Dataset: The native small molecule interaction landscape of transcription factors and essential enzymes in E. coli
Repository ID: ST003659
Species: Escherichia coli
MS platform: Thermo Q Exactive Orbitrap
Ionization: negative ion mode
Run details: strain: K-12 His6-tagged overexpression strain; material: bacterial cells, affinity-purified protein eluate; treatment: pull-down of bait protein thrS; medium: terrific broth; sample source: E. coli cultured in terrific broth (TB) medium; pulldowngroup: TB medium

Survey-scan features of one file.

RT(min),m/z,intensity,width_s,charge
8.63,387.239,1.5e5,35,-
8.63,108.995,1.5e5,28,-
8.63,303.236,1.4e5,29,-
8.63,203.092,1.4e5,112,-
8.65,231.087,3.6e5,107,-
8.69,169.998,1.5e5,51,-
8.71,432.296,2.9e5,38,-
8.71,507.478,2.7e5,12,-
8.73,239.059,5.5e5,7,-
8.73,404.309,4.6e5,36,-
8.73,437.239,2.2e5,30,-
8.73,409.245,1.6e5,42,-
8.73,261.134,1.4e5,29,-
8.75,449.294,3.8e5,53,-
8.75,321.192,3.2e5,9,-
8.75,367.197,3.2e5,9,-
8.75,175.060,1.6e5,106,-
8.77,479.304,2.4e6,53,1
8.77,477.325,7.6e5,46,-
8.77,408.285,5.6e5,35,-
8.77,484.263,2.4e5,21,-
8.77,447.242,2.0e5,33,-
8.77,470.260,1.5e5,52,-
8.84,719.486,8.8e5,5,-
8.86,697.291,2.4e6,6,1
8.86,140.985,9.0e5,43,-
8.86,447.134,8.0e5,5,-
8.88,681.296,1.8e6,6,1
8.88,671.267,4.3e5,5,-
8.88,901.446,4.1e5,5,-
8.92,375.257,7.8e5,43,-
8.92,483.263,5.8e5,51,-
8.92,443.242,3.4e5,51,-
8.92,465.270,3.2e5,46,-
8.92,541.250,2.0e5,67,-
8.92,462.295,1.8e5,28,-
8.94,481.283,2.6e5,50,-
8.94,686.471,2.0e5,27,-
8.94,385.296,2.0e5,51,-
8.94,523.239,1.7e5,29,-
8.96,433.316,2.7e5,45,-
8.96,265.035,1.5e5,19,-
8.96,503.226,1.4e5,44,-
8.98,376.260,2.0e5,38,-
9.00,433.245,2.2e5,36,-
9.00,717.569,1.6e5,54,-
9.02,392.291,1.6e5,59,-
9.04,445.240,1.4e5,51,-
9.05,116.933,5.1e5,7,-
9.07,391.288,5.8e5,78,-
9.07,461.294,4.8e5,46,-
9.09,747.517,6.9e5,5,-
9.11,453.270,1.1e6,65,-
9.11,250.144,3.1e5,6,-
9.11,419.301,3.1e5,46,-
9.11,436.263,2.0e5,49,-
9.11,527.322,1.5e5,16,-
9.13,794.571,2.5e5,29,-
9.13,686.972,1.5e5,27,-
9.17,212.056,1.4e5,50,-
9.19,377.272,8.4e6,64,1
9.19,511.257,9.3e5,47,1
9.19,435.260,7.7e5,43,-
9.19,793.568,4.3e5,22,-
9.19,501.229,3.5e5,60,1
9.19,454.272,2.9e5,58,-
9.19,265.261,2.0e5,46,-
9.19,299.186,1.7e5,62,-
9.19,451.542,1.5e5,12,-
9.19,268.155,1.5e5,31,-
9.19,528.247,1.4e5,37,-
9.29,367.243,3.4e5,57,-
9.31,265.033,1.8e5,29,-
9.31,172.097,1.5e5,15,-
9.48,825.107,5.5e5,5,-
9.50,265.263,2.2e5,24,-
9.50,451.544,1.5e5,15,-
9.50,275.150,1.4e5,72,-
9.61,485.211,1.5e5,12,-
9.67,367.358,2.4e5,9,-
9.71,575.248,1.5e5,29,-
9.79,125.899,1.7e5,19,-
9.79,165.054,1.4e5,71,-
9.85,675.326,1.4e5,15,-
